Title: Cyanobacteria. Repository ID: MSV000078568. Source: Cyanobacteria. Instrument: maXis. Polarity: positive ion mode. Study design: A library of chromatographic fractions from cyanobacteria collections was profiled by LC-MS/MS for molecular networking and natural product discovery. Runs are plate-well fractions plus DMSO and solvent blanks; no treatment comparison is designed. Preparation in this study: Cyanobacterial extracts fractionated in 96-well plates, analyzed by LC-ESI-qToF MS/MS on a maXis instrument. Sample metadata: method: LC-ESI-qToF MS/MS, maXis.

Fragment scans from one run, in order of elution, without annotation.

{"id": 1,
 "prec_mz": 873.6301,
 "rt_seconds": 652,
 "MZ": [226.9448, 430.9093, 441.2983, 442.2979, 443.3008, 455.3101, 456.3118, 457.2717, 459.3443, 872.1100],
 "height": [18, 14, 81, 54, 15, 100, 34, 42, 14, 14]}

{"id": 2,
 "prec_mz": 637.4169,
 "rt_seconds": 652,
 "MZ": [150.1327, 226.9512, 301.2139, 362.9251, 430.9163, 569.3065, 634.4431, 635.4262, 635.4893, 637.4079],
 "height": [27, 96, 31, 44, 78, 31, 38, 42, 39, 100]}

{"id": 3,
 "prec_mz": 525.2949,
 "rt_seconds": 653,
 "MZ": [108.0846, 173.0943, 184.8845, 252.8768, 271.1679, 276.1360, 522.5958, 523.3289, 523.3836, 523.5989],
 "height": [22, 27, 30, 32, 20, 20, 100, 36, 30, 32]}

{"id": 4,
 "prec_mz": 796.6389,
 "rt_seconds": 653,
 "MZ": [236.1484, 500.3937, 514.3710, 554.4011, 694.5234, 762.6218, 763.6267, 778.6168, 779.6238, 796.6323],
 "height": [7, 8, 5, 6, 6, 10, 6, 14, 9, 100]}

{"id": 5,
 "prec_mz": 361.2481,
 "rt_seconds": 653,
 "MZ": [95.8978, 104.9680, 140.0513, 158.9651, 226.9537, 260.2329, 359.0975, 359.1694, 359.2029, 361.2441],
 "height": [8, 6, 6, 11, 14, 7, 8, 7, 7, 100]}

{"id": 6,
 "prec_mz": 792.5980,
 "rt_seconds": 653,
 "MZ": [184.0720, 236.1495, 482.3837, 500.3928, 514.3726, 554.4046, 694.5242, 762.6264, 763.6239, 778.6189],
 "height": [46, 74, 36, 84, 49, 52, 96, 100, 55, 76]}

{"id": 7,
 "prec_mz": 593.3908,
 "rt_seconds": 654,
 "MZ": [155.0629, 173.0794, 286.3223, 313.2842, 320.8703, 375.1868, 455.3177, 590.4603, 591.3839, 593.3878],
 "height": [20, 13, 12, 14, 13, 21, 16, 15, 16, 100]}

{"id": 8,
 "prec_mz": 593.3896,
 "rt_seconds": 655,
 "MZ": [173.0792, 217.1496, 252.8790, 283.2796, 320.8645, 455.3113, 525.2855, 590.4524, 591.3687, 593.3848],
 "height": [12, 11, 16, 12, 13, 12, 17, 20, 18, 100]}

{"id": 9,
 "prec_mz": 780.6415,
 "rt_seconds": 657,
 "MZ": [184.0736, 236.1453, 498.3826, 500.3972, 501.3944, 762.6271, 763.6345, 776.5980, 778.6147, 780.6377],
 "height": [37, 24, 58, 26, 22, 69, 46, 44, 38, 100]}

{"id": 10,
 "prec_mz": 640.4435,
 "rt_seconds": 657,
 "MZ": [122.0921, 226.9520, 283.2644, 296.1481, 443.3036, 637.4095, 637.9169, 638.4160, 638.4755, 638.6057],
 "height": [15, 16, 16, 15, 21, 100, 75, 43, 15, 18]}

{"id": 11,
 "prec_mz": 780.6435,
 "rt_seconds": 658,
 "MZ": [226.9493, 236.1467, 498.3775, 500.3943, 762.6218, 763.6269, 776.6005, 777.5912, 778.6079, 780.6359],
 "height": [16, 13, 15, 14, 72, 44, 20, 22, 17, 100]}

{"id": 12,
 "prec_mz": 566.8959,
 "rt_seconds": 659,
 "MZ": [133.0883, 158.9641, 204.0328, 226.9521, 265.9628, 294.9340, 362.9226, 379.1615, 522.5889, 565.3738],
 "height": [32, 61, 35, 100, 32, 66, 98, 34, 36, 52]}

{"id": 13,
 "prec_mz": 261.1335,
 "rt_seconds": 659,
 "MZ": [105.9088, 161.9549, 218.1476, 219.1717, 245.1437, 259.0775, 259.1157, 259.1392, 259.2097, 261.1307],
 "height": [5, 5, 4, 4, 5, 13, 7, 6, 4, 100]}

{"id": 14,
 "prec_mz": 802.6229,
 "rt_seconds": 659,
 "MZ": [184.0738, 226.9511, 500.3951, 699.5434, 715.5456, 716.5475, 764.6271, 798.6346, 799.4811, 802.6140],
 "height": [57, 26, 30, 26, 100, 47, 24, 29, 29, 69]}

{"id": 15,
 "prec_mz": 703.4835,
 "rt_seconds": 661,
 "MZ": [193.0466, 277.1414, 391.2433, 430.9146, 534.3510, 615.3857, 616.3878, 685.4648, 686.4697, 703.4765],
 "height": [5, 10, 5, 7, 5, 23, 7, 19, 12, 100]}

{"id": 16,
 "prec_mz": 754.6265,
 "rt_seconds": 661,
 "MZ": [236.1488, 456.3627, 474.3810, 498.3792, 499.3839, 736.6062, 737.6112, 751.4701, 752.5975, 754.6222],
 "height": [26, 20, 32, 24, 26, 100, 53, 22, 35, 83]}

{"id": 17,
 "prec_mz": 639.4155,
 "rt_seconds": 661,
 "MZ": [271.1466, 283.2607, 361.1763, 569.3033, 570.3139, 626.4342, 636.4470, 637.4089, 637.9135, 639.4104],
 "height": [16, 15, 16, 10, 13, 10, 10, 52, 10, 100]}

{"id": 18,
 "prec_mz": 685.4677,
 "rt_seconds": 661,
 "MZ": [201.1435, 226.9534, 257.0994, 417.2565, 447.2934, 667.4532, 682.5595, 683.4345, 683.5645, 685.4616],
 "height": [9, 14, 12, 12, 10, 10, 36, 100, 13, 33]}

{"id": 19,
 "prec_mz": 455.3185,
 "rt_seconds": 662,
 "MZ": [171.0610, 320.8655, 329.1687, 389.1821, 409.3629, 453.2984, 453.3520, 453.5248, 453.7879, 455.3134],
 "height": [2, 2, 2, 2, 2, 3, 8, 3, 2, 100]}

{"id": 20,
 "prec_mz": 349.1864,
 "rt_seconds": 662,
 "MZ": [130.0864, 160.1594, 216.1536, 240.2669, 309.1382, 347.1290, 347.1608, 347.2552, 349.1858],
 "height": [9, 6, 6, 6, 9, 6, 8, 6, 100]}

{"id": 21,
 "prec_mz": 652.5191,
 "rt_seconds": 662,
 "MZ": [378.9012, 409.2864, 428.3371, 446.3462, 447.3484, 447.9017, 517.2665, 649.4545, 650.3833, 650.4595],
 "height": [41, 30, 32, 86, 51, 32, 29, 100, 36, 35]}

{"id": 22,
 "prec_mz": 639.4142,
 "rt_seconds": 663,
 "MZ": [210.1218, 211.0142, 296.8954, 426.4706, 431.9150, 470.3381, 637.4074, 637.5276, 637.7156, 639.4103],
 "height": [9, 9, 9, 10, 9, 12, 27, 11, 12, 100]}

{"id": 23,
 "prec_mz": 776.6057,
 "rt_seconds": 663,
 "MZ": [184.0717, 236.1493, 482.3812, 498.3784, 499.3748, 500.3955, 501.3982, 689.5273, 762.6234, 763.6313],
 "height": [13, 23, 13, 41, 13, 32, 25, 23, 100, 19]}

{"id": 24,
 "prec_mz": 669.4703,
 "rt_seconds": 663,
 "MZ": [90.9792, 220.1721, 226.9498, 362.9226, 374.3013, 637.9153, 666.4265, 667.3454, 667.4105, 669.4662],
 "height": [11, 11, 18, 10, 11, 11, 24, 11, 48, 100]}

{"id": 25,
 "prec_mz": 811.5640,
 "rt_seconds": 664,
 "MZ": [226.9471, 681.4124, 682.4263, 708.5425, 747.5298, 808.5460, 808.5964, 809.5283, 809.6074, 811.5559],
 "height": [19, 71, 27, 25, 19, 22, 22, 24, 23, 100]}

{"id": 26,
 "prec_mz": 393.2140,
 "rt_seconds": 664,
 "MZ": [158.9625, 186.8831, 209.1015, 226.9715, 275.1122, 307.0734, 352.8058, 390.3777, 391.3212, 393.2092],
 "height": [15, 8, 10, 9, 9, 10, 15, 8, 14, 100]}

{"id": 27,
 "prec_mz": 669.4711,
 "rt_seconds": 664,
 "MZ": [226.9500, 369.2711, 407.2191, 430.9138, 655.6689, 666.4417, 666.9363, 667.4128, 667.4743, 669.4656],
 "height": [9, 16, 8, 11, 8, 8, 11, 16, 14, 100]}

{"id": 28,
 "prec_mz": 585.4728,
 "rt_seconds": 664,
 "MZ": [311.9262, 362.9486, 385.3083, 447.7733, 537.5718, 582.4150, 583.3228, 583.3556, 583.4072, 585.4678],
 "height": [9, 12, 8, 8, 12, 15, 17, 13, 11, 100]}

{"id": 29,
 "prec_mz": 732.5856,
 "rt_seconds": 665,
 "MZ": [144.1009, 226.9490, 362.9254, 413.2198, 430.9135, 647.5286, 728.4698, 729.4824, 730.4970, 732.5779],
 "height": [6, 6, 7, 4, 10, 3, 15, 17, 7, 100]}

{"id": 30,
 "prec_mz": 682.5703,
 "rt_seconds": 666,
 "MZ": [247.2918, 369.2585, 403.1429, 446.3487, 529.3661, 678.5242, 679.4571, 679.5176, 680.5411, 682.5613],
 "height": [10, 17, 9, 10, 10, 10, 12, 11, 10, 100]}
